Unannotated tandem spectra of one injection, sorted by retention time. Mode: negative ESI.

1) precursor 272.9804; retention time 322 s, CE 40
92.994 100
142.991 20
169.009 9
170.987 16
180.989 12
186.983 11
190.993 11
193.077 25
204.992 5
208.984 30
221.085 20
228.990 11
232.985 12
272.978 7

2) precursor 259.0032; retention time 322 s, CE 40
102.947 55
128.996 20
130.992 18
146.937 38
147.006 15
154.992 24
175.000 40
190.927 19
195.007 30
196.983 28
220.244 51
220.271 22
238.995 16
259.004 100

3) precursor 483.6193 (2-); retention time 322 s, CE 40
67.029 8
78.958 46
96.968 15
110.035 72
111.019 11
134.046 100
202.109 8
211.000 12
217.591 27
217.618 10
316.040 6
483.619 53
663.210 6
857.209 7

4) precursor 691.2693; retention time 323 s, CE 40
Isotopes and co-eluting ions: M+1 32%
59.012 5
84.044 7
88.039 5
100.039 16
112.038 5
113.071 6
124.039 18
127.050 9
128.034 100
142.050 13
202.071 11
218.788 37
405.152 12
691.265 80

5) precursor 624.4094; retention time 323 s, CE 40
78.958 13
96.008 16
98.023 15
116.071 59
129.102 7
167.081 6
171.149 19
224.852 12
226.155 11
252.134 6
297.194 11
299.244 11
580.311 32
624.411 100

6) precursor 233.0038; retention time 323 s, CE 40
101.924 5
104.994 5
116.995 10
128.995 4
129.015 6
136.931 4
144.989 12
164.926 8
164.997 13
172.985 9
192.991 17
212.997 35
213.018 5
233.005 100

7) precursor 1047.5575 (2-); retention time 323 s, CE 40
208.109 8
226.119 13
354.215 6
437.254 6
454.278 10
469.278 5
994.517 17
995.018 14
995.517 5
1038.550 55
1039.052 58
1039.553 25
1040.052 6
1047.556 100

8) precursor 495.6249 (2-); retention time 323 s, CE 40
78.958 22
96.968 7
107.035 5
134.046 100
202.109 14
211.001 7
218.807 5
495.624 15
663.204 4
857.208 5

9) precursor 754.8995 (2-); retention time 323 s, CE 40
113.071 4
127.050 3
128.034 3
165.102 4
167.081 3
208.108 10
208.145 4
226.119 14
354.213 5
390.215 4
437.251 3
454.280 7
551.295 3
754.900 100

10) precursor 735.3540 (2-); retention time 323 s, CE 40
119.049 6
127.050 6
153.066 5
167.045 5
176.071 8
184.071 4
184.108 10
210.088 5
257.198 11
404.268 5
691.325 6
713.339 42
713.841 20
735.354 100

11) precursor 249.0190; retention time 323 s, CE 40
101.019 9
112.984 100
116.995 11
134.046 63
136.985 8
138.055 9
145.010 9
164.996 10
178.995 10
180.992 7
207.113 7
208.986 7
217.874 25
228.992 9

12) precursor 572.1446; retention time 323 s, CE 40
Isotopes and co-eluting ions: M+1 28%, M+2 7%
74.024 8
78.958 55
79.956 18
96.008 16
113.035 8
124.006 100
137.024 60
161.023 15
167.117 8
179.034 45
267.956 7
285.077 29
447.129 88
447.196 9

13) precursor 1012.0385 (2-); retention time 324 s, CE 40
208.109 12
208.144 7
226.119 19
354.216 8
437.253 8
454.278 13
988.028 9
994.515 15
995.020 10
1003.032 100
1003.532 92
1004.031 44
1004.532 10
1012.036 100

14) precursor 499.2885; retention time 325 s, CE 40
78.958 89
88.039 5
96.968 100
116.070 5
127.050 4
200.139 7
241.073 46
242.078 20
243.088 10
285.099 15
311.115 7
358.131 11
401.146 85
499.287 38

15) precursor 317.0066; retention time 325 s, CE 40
92.919 9
112.984 100
128.995 20
136.908 10
149.001 11
169.007 20
172.984 9
189.015 10
192.991 11
212.997 12
214.994 15
233.004 15
284.975 14
317.006 21

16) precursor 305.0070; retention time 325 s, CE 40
92.994 21
96.959 7
104.994 11
116.994 12
146.960 12
154.991 36
174.955 12
180.989 9
182.986 10
192.989 10
220.984 35
240.991 15
270.941 24
286.971 100

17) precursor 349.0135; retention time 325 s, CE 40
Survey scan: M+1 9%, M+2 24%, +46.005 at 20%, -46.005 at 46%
52.015 28
53.959 28
92.049 28
128.995 44
161.001 46
166.906 29
181.008 31
224.998 56
233.069 29
284.974 100
285.018 37
302.985 42
339.112 34
349.015 46

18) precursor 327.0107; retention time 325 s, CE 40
78.958 19
87.924 18
102.947 100
103.919 16
116.070 47
118.029 17
146.937 98
159.005 24
169.133 40
170.136 18
179.012 16
190.927 58
221.781 52
295.046 43

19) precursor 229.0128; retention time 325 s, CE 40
92.994 100
101.019 12
140.995 13
142.991 33
145.009 16
161.001 13
180.990 20
181.897 12
188.996 19
208.984 81
210.954 30
218.128 14
218.155 43
229.013 22

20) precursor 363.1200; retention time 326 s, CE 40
123.031 8
136.076 18
138.055 44
194.987 6
227.083 15
227.201 6
242.106 20
257.130 100
270.922 22
272.902 7
344.939 34
345.108 28
346.920 35
363.117 9

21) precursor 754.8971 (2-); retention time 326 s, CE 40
113.070 4
116.070 5
127.050 5
128.034 8
208.108 9
221.162 6
226.119 13
354.214 5
390.212 4
454.280 5
718.796 5
732.911 14
733.410 7
754.906 100

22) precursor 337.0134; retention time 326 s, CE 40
78.958 91
116.995 27
135.004 16
166.992 29
169.008 17
171.907 14
173.044 37
194.987 27
196.096 15
204.989 33
214.994 23
219.855 100
232.983 27
252.989 20

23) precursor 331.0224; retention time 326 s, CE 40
92.928 65
116.994 71
128.996 79
143.011 87
163.018 80
187.001 89
207.008 96
219.866 60
224.838 71
224.861 83
227.014 68
263.139 100
311.020 67
331.024 94

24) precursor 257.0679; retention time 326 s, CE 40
92.995 5
102.999 5
104.995 5
116.927 4
128.996 4
132.989 4
152.996 9
173.002 5
193.009 8
213.015 4
214.062 31
218.069 6
218.096 4
257.068 100

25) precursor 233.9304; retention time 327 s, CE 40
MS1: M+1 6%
52.964 14
58.059 16
63.965 15
81.034 20
83.049 100
84.053 29
85.929 28
99.925 37
101.924 55
144.942 34
194.988 26
214.995 32
220.086 97

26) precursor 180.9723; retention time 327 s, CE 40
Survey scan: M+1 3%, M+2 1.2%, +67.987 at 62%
68.995 11
92.919 9
92.993 19
94.993 12
104.995 7
112.984 100
117.015 7
132.990 17
136.983 30
137.023 7
149.023 9
160.985 19
161.002 8
180.973 9

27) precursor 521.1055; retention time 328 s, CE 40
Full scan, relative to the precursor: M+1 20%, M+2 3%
78.958 21
96.968 4
198.066 7
241.047 5
241.073 77
242.079 17
243.088 7
285.097 9
401.145 6
419.157 21
453.173 4
460.086 4
503.096 21
521.105 100

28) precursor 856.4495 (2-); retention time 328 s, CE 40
127.050 5
153.030 5
184.072 5
451.219 12
469.284 3
484.231 4
526.252 8
565.299 4
607.321 11
838.442 8
847.441 49
847.941 24
848.442 5
856.451 100

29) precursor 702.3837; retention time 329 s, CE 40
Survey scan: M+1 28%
54.060 8
78.958 7
88.039 38
96.008 7
98.023 8
110.093 7
113.071 17
127.049 13
128.034 17
180.102 30
241.167 7
257.130 10
355.200 15
702.379 100

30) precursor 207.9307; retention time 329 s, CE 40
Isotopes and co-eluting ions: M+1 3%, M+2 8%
87.924 63
92.995 98
103.919 100
104.927 19
104.995 21
105.935 9
118.942 9
123.945 16
125.001 29
142.992 13
145.007 47
179.935 25
180.989 9
188.997 14

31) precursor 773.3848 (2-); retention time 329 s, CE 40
127.050 5
128.034 10
155.082 6
199.072 6
218.073 4
326.183 7
441.283 4
456.225 3
669.337 8
729.351 3
743.375 10
755.367 4
764.376 6
773.383 100

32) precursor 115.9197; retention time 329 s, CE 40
99.925 55
115.920 100

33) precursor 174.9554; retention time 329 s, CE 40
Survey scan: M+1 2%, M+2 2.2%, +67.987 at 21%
85.065 13
113.060 12
115.039 30
116.927 4
118.965 35
131.070 5
146.960 100
154.993 5
157.050 3
160.976 4
174.955 13

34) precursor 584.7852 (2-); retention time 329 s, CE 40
88.039 17
95.024 5
96.008 3
127.050 5
128.035 3
130.061 4
144.076 2
159.077 3
165.102 3
258.120 7
311.172 5
495.293 3
569.778 3
584.785 100

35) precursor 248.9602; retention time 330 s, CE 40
112.984 100
116.995 15
136.985 7
144.990 8
145.009 10
164.996 16
165.016 9
181.048 11
185.022 7
188.997 8
208.986 9
221.163 12
222.992 8
228.989 10

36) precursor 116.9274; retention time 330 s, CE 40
99.925 18
100.925 2
116.928 100

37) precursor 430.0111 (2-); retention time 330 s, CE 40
78.958 100
88.039 5
128.034 7
129.102 7
130.086 6
171.101 8
221.445 7
281.115 5
411.225 4
781.071 5

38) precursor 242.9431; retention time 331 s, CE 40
115.039 24
118.965 16
128.996 68
130.086 32
130.992 13
146.960 75
159.044 17
174.955 100
175.060 76
194.987 13
199.037 23
199.181 20
219.180 26
222.982 14

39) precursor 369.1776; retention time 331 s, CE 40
82.029 28
126.019 15
127.050 20
130.086 44
178.991 12
197.128 9
206.988 11
224.834 10
224.856 8
226.993 9
238.083 56
247.000 13
254.151 9
369.181 100

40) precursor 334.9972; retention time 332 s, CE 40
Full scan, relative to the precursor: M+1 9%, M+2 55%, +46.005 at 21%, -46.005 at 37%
116.994 56
128.996 26
130.943 19
162.908 18
166.991 69
182.986 44
186.998 50
207.005 46
210.981 39
218.064 57
218.091 100
230.988 37
232.983 28
334.993 67

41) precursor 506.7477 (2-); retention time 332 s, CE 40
88.039 34
96.008 9
98.024 7
127.050 10
130.086 13
153.029 9
184.073 13
391.210 8
451.219 31
497.741 100
498.240 20
506.744 24
526.256 16
544.265 8

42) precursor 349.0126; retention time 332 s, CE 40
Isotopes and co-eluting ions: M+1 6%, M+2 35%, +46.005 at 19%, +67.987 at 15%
88.040 35
128.996 67
140.995 74
161.001 66
176.996 55
181.008 100
204.992 65
219.881 65
219.908 94
224.998 47
245.006 56
247.003 40
265.015 37
349.012 80

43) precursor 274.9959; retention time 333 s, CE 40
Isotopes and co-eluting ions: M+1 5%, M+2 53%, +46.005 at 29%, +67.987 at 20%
92.994 54
115.919 56
128.996 84
142.991 48
163.000 35
170.987 100
187.003 35
190.993 49
206.987 36
210.999 51
220.036 36
231.007 54
234.982 34
254.985 52

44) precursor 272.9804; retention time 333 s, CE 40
92.994 100
116.995 10
128.995 10
142.991 49
169.008 17
180.989 13
185.003 7
189.015 10
204.990 10
208.984 50
228.989 29
232.983 25
252.991 14
255.052 13

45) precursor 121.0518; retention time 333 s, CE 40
93.033 66
108.020 100

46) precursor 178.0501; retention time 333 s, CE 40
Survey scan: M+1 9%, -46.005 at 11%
60.992 26
84.990 12
87.924 14
92.995 58
103.919 30
110.975 21
111.004 13
116.049 50
135.044 12
138.999 14
150.953 16
158.988 16
159.006 14
178.050 100

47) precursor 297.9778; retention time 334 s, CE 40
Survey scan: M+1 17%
92.049 7
103.919 10
121.028 100
130.086 7
132.958 5
136.016 6
136.039 26
175.001 8
195.007 8
208.954 16
209.961 13
241.073 12
256.060 18
271.084 23

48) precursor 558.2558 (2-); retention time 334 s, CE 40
96.008 23
110.024 9
114.019 17
127.050 31
128.034 10
130.086 14
170.093 16
171.077 10
221.737 11
493.280 19
514.280 9
540.272 11
549.250 100
549.753 34

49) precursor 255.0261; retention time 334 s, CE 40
92.994 5
104.994 7
142.991 9
151.017 4
166.992 3
169.039 5
170.987 21
184.051 9
187.000 4
190.993 7
194.987 5
212.046 100
214.994 5

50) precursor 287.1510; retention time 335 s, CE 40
116.995 13
154.992 7
182.987 16
202.993 10
212.046 32
222.999 4
255.052 100
256.055 6
287.151 14

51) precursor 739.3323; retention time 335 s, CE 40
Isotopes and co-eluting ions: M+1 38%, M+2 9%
73.040 10
119.049 26
128.045 22
130.086 77
203.082 13
220.109 39
232.134 29
240.171 18
250.119 18
259.108 12
348.121 15
390.203 44
488.206 13
739.332 100

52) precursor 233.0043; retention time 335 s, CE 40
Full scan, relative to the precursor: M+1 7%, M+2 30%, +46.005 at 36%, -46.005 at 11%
116.994 20
121.028 54
144.990 12
149.002 5
164.996 13
165.018 51
166.992 9
172.985 12
192.991 19
204.989 9
212.997 38
219.841 7
219.867 5
233.005 100

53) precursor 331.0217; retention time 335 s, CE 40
130.086 48
139.000 12
143.010 30
159.006 16
163.017 26
166.994 16
178.992 14
187.000 29
199.181 26
207.007 29
218.768 38
227.014 18
270.126 13
287.151 100

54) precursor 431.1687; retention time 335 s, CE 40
78.958 39
130.086 4
152.994 20
171.102 100
387.226 6
399.142 33
431.169 30

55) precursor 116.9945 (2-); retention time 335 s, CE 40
99.925 100
100.925 12
116.994 8

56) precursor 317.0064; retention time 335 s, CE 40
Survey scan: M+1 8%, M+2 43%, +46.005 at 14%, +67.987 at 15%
112.984 100
115.920 15
116.995 26
128.995 22
144.989 19
149.002 23
164.996 25
169.007 38
192.991 46
212.998 38
232.982 17
233.006 18
284.975 27
317.006 37

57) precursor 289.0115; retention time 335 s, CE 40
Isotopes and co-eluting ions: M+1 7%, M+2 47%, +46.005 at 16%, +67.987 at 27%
90.999 21
92.995 23
111.005 32
116.995 48
128.996 46
135.006 31
144.990 26
154.992 22
164.996 53
185.003 37
205.009 24
225.010 100
257.057 20
289.012 86

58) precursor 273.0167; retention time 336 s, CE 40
92.994 100
115.075 17
116.995 24
128.994 38
142.991 39
149.001 38
169.007 74
189.014 36
208.984 52
228.990 26
232.982 38
252.991 24
255.053 41
273.019 48

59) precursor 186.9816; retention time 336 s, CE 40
70.993 11
92.995 100
99.004 12
99.924 6
116.994 24
120.990 11
125.096 16
126.099 38
129.055 26
147.005 15
158.986 62
166.992 31
167.011 11
186.981 38

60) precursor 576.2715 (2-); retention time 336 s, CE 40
88.039 16
95.024 3
127.050 7
159.076 3
165.103 3
181.061 2
184.071 3
217.866 3
223.084 5
241.094 10
311.172 5
495.291 4
561.266 4
576.271 100

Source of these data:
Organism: Edwardsiella tarda
Mass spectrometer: Agilent 6470A
This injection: medium: M9 minimal medium; material: Bacterial cells; treatment: exogenous L-arginine; strain: ATCC 15947; time: 5 h; chromatography: Normal phase; Agilent ZORBAX Eclipse Plus C18 (100 x 2.1 mm, 3.5 µm)
Data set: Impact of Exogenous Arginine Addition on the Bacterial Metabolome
